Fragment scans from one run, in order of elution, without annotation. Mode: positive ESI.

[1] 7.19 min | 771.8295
large: 369.427 368.425
small: 771.821 370.438 368.343 367.418 356.416 355.411 354.409 133.091

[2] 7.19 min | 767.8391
large: 368.426 354.410
small: 766.081 404.805 370.419 369.428 366.401 356.418 355.409 105.032

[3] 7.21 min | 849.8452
large: 369.429 368.426
small: 753.848 650.836 636.135 444.972 370.433 117.098

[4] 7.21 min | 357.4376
large: 355.413 354.409
small: 245.055 163.075 111.057

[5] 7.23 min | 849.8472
large: 369.427 368.425
small: 799.263 370.430 309.138 211.159 117.091 108.007

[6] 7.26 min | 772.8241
large: 368.426
small: 772.819 454.975 370.434 369.427 368.724 107.965

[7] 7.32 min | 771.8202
large: 368.425
small: 771.819 768.377 589.651 535.052 371.434 370.435 369.429 314.224 107.969

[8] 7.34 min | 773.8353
large: 369.426 368.425
small: 773.827 771.820 475.151 391.768 370.428 273.181 201.108 183.099

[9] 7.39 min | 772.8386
large: 369.427 368.425
small: 650.617 439.807 415.738 370.429 368.955 368.072 296.195

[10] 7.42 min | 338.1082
large: 338.104 214.856

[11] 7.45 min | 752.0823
large: 752.073
small: 743.072 572.822 233.176 175.133 173.153 117.089 116.114 115.110 107.967

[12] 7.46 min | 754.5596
large: 754.555 752.574 752.076 751.574
small: 734.519 365.135 214.148 175.130 173.153 117.092

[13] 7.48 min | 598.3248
large: 377.197 201.113 177.091
small: 437.240 429.245 401.217 328.684 328.186 273.174 178.095

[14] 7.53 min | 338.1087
large: 338.109 256.804 105.033

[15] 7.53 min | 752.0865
large: 743.055 463.393 429.286 231.197 175.134 173.153 117.091 115.114 115.079 97.063

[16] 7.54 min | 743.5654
large: 743.563 347.277 298.740 231.195 175.135 173.151 117.088 115.116
small: 289.235 233.170

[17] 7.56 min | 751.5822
large: 751.573
small: 749.531 743.075 743.049 729.189 453.928 231.197 173.151 117.091 115.111

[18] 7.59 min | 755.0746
large: 752.579 752.073 751.576 272.199 261.207 243.192 231.197 175.130 173.152 115.109

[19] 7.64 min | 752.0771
large: 752.073 173.152
small: 743.571 743.079 388.281 369.263 233.173 231.193 117.090 115.112

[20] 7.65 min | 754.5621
large: 752.575 752.073 751.573
small: 744.054 743.057 231.200 173.153 117.093 116.117 115.111

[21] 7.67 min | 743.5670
large: 743.561 289.236 269.716 231.197 173.154 115.109
small: 327.765 301.212 291.221 233.172

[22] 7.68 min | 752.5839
large: 752.577 173.154 117.092 115.112
small: 749.485 744.563 743.558 743.059 231.193 175.133

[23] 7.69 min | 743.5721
large: 743.564 231.195 173.152
small: 270.222 243.182 233.174 175.132 174.156 117.090 115.111

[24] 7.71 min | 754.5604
large: 754.553 752.577 752.076 751.575
small: 745.538 743.555 269.721 231.193 173.154 115.111

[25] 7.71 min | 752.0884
large: 743.065 173.155 115.111
small: 746.050 745.530 743.570 661.966 595.211 233.174 175.131

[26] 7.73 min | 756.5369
large: 756.531 754.550 754.050 752.574
small: 753.581 753.073 752.073 744.549 173.154 115.111

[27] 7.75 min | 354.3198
large: 354.315 332.303 331.299 314.289 313.293 295.281 226.949 125.129

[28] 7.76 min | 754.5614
large: 754.555 752.577 752.074 751.575
small: 743.558 743.055 357.287 174.157 173.153 115.113

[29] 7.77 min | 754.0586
large: 754.051 752.074 751.572
small: 744.060 743.549 743.060 231.195 173.154 117.088 115.114

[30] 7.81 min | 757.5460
large: 755.056 754.552 754.048
small: 755.555 753.588 745.534 231.194 173.151 117.091 115.111

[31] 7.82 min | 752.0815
large: 752.075
small: 743.570 289.246 233.176 231.196 175.134 173.152 118.098 117.092 115.113

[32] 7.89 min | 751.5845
large: 751.574
small: 746.045 744.057 743.553 743.060 369.261 231.193 173.154 117.091 115.111

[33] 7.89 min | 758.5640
large: 758.558 757.027 756.526 755.561 173.154
small: 755.052 754.558 747.046 746.032 231.196

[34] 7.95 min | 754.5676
large: 752.574 752.074 751.573
small: 743.061 311.221 231.196 175.132 173.155 117.091 115.110

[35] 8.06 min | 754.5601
large: 754.554 752.577 752.077 751.575
small: 743.064 231.195 174.157 173.155 117.091 115.110

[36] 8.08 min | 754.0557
large: 754.050 752.074 751.573
small: 743.058 233.176 231.195 174.158 173.154 117.091 115.112

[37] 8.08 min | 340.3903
large: 340.394
small: 338.342 338.115 315.211 264.866 260.918 252.900 163.074 98.984

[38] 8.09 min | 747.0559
large: 745.541 744.065 743.558 743.061 233.173 231.193 173.154 115.111
small: 417.292 347.285

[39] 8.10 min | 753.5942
large: 752.074 751.571
small: 744.062 743.560 371.248 231.196 174.154 173.154 117.092 115.111

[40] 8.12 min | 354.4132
large: 349.311 333.336 331.299 331.056 314.287 313.294 220.007 127.093 107.971 99.061

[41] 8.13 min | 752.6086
large: 743.562 743.051 429.278 272.197 233.175 231.195 175.137 173.153 117.089 115.112

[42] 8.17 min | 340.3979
large: 338.283 338.104 189.002 98.983

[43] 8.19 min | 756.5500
large: 754.552 754.053
small: 753.584 753.071 752.577 429.272 301.219 232.201 173.154 115.111

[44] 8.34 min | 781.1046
large: 781.098 173.152
small: 615.412 578.074 328.259 325.286 325.201 309.320 298.798 117.094

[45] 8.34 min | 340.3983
large: 340.393
small: 338.104 241.155 240.236 226.258 193.190 98.989

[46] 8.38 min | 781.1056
large: 781.096
small: 772.584 251.045 233.178 184.889 176.142 173.146 117.092 115.109 107.972

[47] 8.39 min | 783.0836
large: 781.092 780.595
small: 772.591 521.368 485.346 185.133 175.133 173.152 117.089 115.110

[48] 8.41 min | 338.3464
large: 321.311 211.211 204.877 182.897 152.143 139.147 135.116 125.131 117.975 98.985

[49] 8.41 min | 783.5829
large: 783.576 781.597 781.098 780.592
small: 781.189 780.703 299.249 173.154 117.091 115.112

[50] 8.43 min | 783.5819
large: 783.572 781.597 781.097 780.591 173.151
small: 445.307 233.174 231.190 174.157 115.113

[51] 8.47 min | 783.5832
large: 783.574 781.601 781.096 780.595 173.153
small: 781.709 233.172 231.199 117.089 115.114

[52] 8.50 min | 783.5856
large: 781.596 781.096 780.593
small: 772.077 289.238 233.178 231.196 173.154 117.090 115.111

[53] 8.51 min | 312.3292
large: 312.327
small: 310.238 175.952 149.063 141.909

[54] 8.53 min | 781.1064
large: 781.097
small: 772.087 347.281 233.177 231.200 175.132 174.154 173.154 117.091 115.112

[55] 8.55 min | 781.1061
large: 781.095
small: 772.586 772.079 429.285 233.175 231.198 175.133 173.153 117.090 115.112

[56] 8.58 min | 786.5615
large: 786.551 784.077 783.575 783.074
small: 784.576 427.307 272.203 231.194 173.155 115.111

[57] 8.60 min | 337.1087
large: 272.883 266.958 249.161

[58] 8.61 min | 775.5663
large: 773.586 773.084 772.580 772.083 298.740 233.176 231.194 173.154 115.112
small: 775.557

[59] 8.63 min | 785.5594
large: 785.551 783.575 783.073
small: 782.603 782.101 781.599 781.091 231.195 173.154 115.111

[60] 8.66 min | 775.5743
large: 773.082 772.581 772.081 233.174 231.195 173.153 117.091 115.112
small: 773.589 269.722

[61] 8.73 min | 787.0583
large: 785.552 784.575 784.078 783.572 783.074
small: 787.054 785.079 231.195 214.155 173.153

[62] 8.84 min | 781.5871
large: 233.175 231.194 175.133 173.153 117.090 115.112
small: 773.083 772.584 772.084 174.155

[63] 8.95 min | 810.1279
large: 810.121
small: 789.060 396.354 309.280 282.948 233.176 231.199 214.154 173.157 117.092

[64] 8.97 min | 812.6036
large: 812.597 810.617 810.118 809.614
small: 810.260 802.117 309.277 283.260 173.153 117.090

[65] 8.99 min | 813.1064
large: 813.099 811.114 810.619 810.116 809.611 173.153
small: 801.124 291.221 117.091 115.111

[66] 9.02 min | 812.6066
large: 812.596 810.620 810.117 809.616
small: 233.175 231.192 173.153 117.089 116.116 115.110

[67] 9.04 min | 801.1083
large: 801.105 289.235 231.194 173.153 159.137 117.091 116.119
small: 797.670 772.086 327.763

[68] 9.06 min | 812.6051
large: 812.597 810.618 810.120 809.619
small: 233.179 231.196 174.158 173.154 117.092 115.113

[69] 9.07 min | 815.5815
large: 815.577 813.597 813.098 812.595 812.097
small: 811.622 804.083 231.203 173.152 115.115

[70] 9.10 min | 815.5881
large: 813.595 813.095 812.596 812.096
small: 811.118 371.240 231.198 173.155 117.089 115.111

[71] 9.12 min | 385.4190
large: 383.444 382.441 340.357
small: 383.369 342.366 341.363 328.980 285.032 107.967 105.027

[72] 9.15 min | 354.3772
large: 354.372
small: 181.946 141.112 129.053 107.967

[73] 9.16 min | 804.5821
large: 802.605 802.101 801.606 801.103 231.195 214.157 175.131 173.153 117.091 115.112

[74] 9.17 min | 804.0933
large: 804.087 802.101 801.602 801.103 231.195 175.133 173.152 117.091
small: 233.174 115.112

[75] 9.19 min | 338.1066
large: 338.104 111.109 98.985

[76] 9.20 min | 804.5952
large: 802.605 802.101 801.602 801.100 233.174 231.196 175.134 173.154 117.091 115.111

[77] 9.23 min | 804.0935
large: 802.099 801.602 801.102 233.175 231.196 173.153 115.110
small: 405.323 269.721 117.091

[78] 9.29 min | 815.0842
large: 815.076 813.097 812.597 812.095
small: 811.620 811.120 429.285 231.195 173.154 115.112

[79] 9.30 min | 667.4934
large: 667.490 665.514 665.014 664.512
small: 658.985 656.496 650.497 175.127 117.092 115.110

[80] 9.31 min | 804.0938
large: 802.105 801.603 801.102 231.196 173.154 117.090 115.111
small: 251.185 233.178 159.135

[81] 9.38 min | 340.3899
large: 340.393
small: 338.102 310.103 185.893 163.072 153.027 150.012 141.164 115.133 112.090

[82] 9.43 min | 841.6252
large: 839.640 839.138 838.635
small: 309.276 234.179 232.176 173.157 159.135 117.092 115.112

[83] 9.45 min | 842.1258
large: 842.119 840.139 839.635 839.135 838.638
small: 839.403 309.280 117.089 116.116 115.113

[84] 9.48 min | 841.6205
large: 841.615 839.639 839.138 838.640
small: 831.125 231.196 175.137 173.155 117.092 115.110

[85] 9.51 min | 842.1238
large: 842.117 840.142 839.637 839.137 838.637
small: 231.199 175.133 173.153 117.091 115.113

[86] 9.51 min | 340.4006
large: 338.096 190.907 184.887 178.132 105.032

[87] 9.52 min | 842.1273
large: 842.117 840.140 839.635 839.138 838.635
small: 233.177 231.193 173.154 117.090 115.111

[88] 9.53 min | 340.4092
large: 338.349 129.988 107.964

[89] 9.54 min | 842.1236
large: 842.118 840.141 839.637 839.136 838.637
small: 231.194 175.133 173.154 117.090 115.112

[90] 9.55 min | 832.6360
large: 831.127 830.619 830.120 826.232 347.282 309.279 291.210 241.195 233.174 173.152

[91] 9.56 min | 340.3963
large: 340.395
small: 338.108 240.227 219.957 163.072 153.163 98.982

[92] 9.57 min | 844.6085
large: 842.618 842.116 841.616 841.112
small: 840.642 840.133 445.323 185.138 173.153 117.091

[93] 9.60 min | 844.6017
large: 844.595 842.614 842.118 841.615 841.113
small: 840.134 309.279 231.196 173.153 115.113

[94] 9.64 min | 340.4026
large: 338.102 214.964 105.035

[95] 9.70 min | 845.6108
large: 844.093 843.595 842.620 842.119 841.614
small: 845.600 843.124 841.116 309.276 173.154

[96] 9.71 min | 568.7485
large: 567.091 566.755 563.061 561.414 561.084 301.217 272.195 269.722 233.177 173.153

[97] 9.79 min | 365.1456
large: 299.962 287.259 243.099 158.960 129.992 125.938 116.109 114.088 107.968 98.990

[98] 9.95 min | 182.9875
large: 159.970 141.959 101.949 97.969
small: 160.974 143.961 140.951 139.964 116.973 113.964

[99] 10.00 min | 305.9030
large: 282.884 281.877 276.897 264.872 253.881 246.865 235.869 217.862
small: 280.868 226.893

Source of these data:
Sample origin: Homo sapiens
Acquired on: maXis
Material: skin swab
Title: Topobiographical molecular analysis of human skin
